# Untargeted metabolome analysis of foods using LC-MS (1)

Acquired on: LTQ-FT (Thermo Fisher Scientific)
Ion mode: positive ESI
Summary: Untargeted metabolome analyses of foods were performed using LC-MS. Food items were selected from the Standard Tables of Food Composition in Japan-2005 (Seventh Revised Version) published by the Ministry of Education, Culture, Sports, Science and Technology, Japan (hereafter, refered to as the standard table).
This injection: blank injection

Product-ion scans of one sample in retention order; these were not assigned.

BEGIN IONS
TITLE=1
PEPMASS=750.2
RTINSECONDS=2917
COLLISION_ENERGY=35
732.3 100
705.5 49
734.9 33
713.9 27
703.3 19
END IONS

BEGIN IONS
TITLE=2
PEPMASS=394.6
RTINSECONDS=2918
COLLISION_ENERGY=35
377.2 100
331.1 80
175.1 72
218.7 49
180.9 42
359.0 39
291.3 38
280.8 25
193.1 21
349.7 20
END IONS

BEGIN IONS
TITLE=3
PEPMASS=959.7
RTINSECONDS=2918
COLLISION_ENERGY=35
941.0 100
922.9 50
942.7 37
END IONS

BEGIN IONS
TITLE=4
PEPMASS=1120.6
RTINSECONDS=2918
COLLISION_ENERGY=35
1055.5 100
956.8 82
1075.0 70
980.6 22
END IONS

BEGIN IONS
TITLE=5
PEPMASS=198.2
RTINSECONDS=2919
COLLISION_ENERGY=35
82.9 100
97.1 63
120.9 52
95.0 38
156.7 35
180.2 32
114.0 27
163.0 24
107.0 24
69.0 22
110.8 19
67.1 18
93.1 16
80.8 15
124.9 14
188.8 12
139.1 11
154.0 11
END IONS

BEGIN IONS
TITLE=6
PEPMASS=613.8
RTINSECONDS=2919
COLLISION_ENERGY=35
556.9 100
399.4 74
419.4 50
594.9 42
596.2 35
508.2 26
559.0 23
613.5 22
597.1 17
END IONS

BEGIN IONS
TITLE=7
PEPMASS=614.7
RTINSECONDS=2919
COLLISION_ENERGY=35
595.5 100
597.6 67
596.2 63
559.9 44
220.8 39
568.7 36
573.2 36
323.5 33
599.6 28
574.0 27
483.6 27
399.4 27
596.8 27
439.2 23
561.4 19
579.0 19
297.5 10
263.1 9
END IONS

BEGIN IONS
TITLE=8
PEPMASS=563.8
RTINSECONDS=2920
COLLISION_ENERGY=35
404.3 100
389.6 71
547.6 69
331.3 63
535.2 43
313.2 31
END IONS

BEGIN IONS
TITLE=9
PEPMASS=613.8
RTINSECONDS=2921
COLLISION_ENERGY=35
581.0 100
595.8 82
595.1 75
573.1 52
558.1 21
604.5 19
399.0 17
576.8 14
534.6 13
415.4 13
555.3 13
473.4 11
END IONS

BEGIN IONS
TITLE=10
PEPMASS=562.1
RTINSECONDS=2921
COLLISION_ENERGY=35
543.2 100
545.2 52
526.4 41
370.7 31
515.5 31
199.1 24
441.2 13
352.8 13
END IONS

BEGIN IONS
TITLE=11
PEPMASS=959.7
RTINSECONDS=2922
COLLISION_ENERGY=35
923.0 100
889.7 27
892.5 22
END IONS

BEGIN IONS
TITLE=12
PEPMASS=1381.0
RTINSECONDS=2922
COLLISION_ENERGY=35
1256.9 100
1250.4 75
END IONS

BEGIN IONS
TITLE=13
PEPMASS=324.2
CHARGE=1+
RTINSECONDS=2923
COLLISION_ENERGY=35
268.2 100
END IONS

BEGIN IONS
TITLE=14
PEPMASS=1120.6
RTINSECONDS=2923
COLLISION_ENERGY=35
990.2 100
1028.2 60
778.1 35
878.0 26
1103.1 17
776.2 9
END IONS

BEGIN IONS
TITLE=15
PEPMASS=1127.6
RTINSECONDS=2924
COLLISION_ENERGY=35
1002.3 100
END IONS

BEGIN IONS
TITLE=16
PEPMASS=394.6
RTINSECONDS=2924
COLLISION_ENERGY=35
377.2 100
330.1 32
349.2 28
359.0 27
339.0 23
344.9 22
264.0 19
297.2 19
249.3 18
239.3 17
178.2 16
348.0 15
323.2 15
218.8 13
151.1 7
376.1 5
END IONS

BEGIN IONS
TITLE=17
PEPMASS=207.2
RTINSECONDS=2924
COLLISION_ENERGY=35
151.1 100
133.1 59
145.0 29
189.1 24
88.9 13
117.1 5
160.9 5
207.1 5
162.0 4
END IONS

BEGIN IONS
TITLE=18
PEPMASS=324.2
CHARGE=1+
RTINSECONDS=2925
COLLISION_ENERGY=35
268.2 100
END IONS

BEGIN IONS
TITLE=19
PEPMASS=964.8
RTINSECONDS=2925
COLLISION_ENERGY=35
844.8 100
685.3 73
END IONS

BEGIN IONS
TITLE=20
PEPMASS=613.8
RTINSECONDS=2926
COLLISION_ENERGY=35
594.8 100
455.0 98
185.4 80
331.0 76
397.0 65
597.1 45
577.0 36
501.2 36
END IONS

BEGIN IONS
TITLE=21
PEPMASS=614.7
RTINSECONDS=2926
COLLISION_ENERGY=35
426.1 100
521.0 53
514.3 51
594.2 16
END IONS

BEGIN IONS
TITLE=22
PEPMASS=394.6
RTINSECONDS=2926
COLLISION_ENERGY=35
292.7 100
377.3 96
165.2 75
307.6 70
151.0 49
257.2 29
338.6 24
END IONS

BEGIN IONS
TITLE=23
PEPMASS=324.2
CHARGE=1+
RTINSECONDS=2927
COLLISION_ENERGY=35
268.2 100
END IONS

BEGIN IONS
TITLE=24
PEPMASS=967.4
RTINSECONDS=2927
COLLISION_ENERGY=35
882.6 100
912.3 93
883.2 83
585.1 80
948.9 79
932.5 71
426.3 53
END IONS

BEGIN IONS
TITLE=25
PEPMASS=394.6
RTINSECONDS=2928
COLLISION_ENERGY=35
376.4 100
337.2 87
377.3 84
297.0 74
321.2 51
142.0 44
249.0 43
96.7 41
340.8 26
294.2 22
219.3 17
END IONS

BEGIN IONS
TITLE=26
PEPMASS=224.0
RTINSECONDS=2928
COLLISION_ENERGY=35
182.9 100
207.1 38
200.7 10
END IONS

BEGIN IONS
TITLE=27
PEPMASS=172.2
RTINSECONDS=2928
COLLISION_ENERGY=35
130.9 100
154.0 56
113.1 31
130.1 31
155.1 31
111.9 19
136.2 14
88.1 9
172.0 9
151.9 9
162.2 7
END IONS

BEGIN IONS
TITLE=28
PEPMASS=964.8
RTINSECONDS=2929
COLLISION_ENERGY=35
918.8 100
313.4 64
751.9 24
END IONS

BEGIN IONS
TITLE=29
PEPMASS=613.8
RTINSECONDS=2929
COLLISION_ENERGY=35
604.4 100
END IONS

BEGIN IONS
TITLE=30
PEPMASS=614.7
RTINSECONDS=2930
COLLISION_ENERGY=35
597.0 100
589.8 59
474.7 56
614.8 50
577.5 36
538.1 35
579.2 30
436.8 27
573.4 21
END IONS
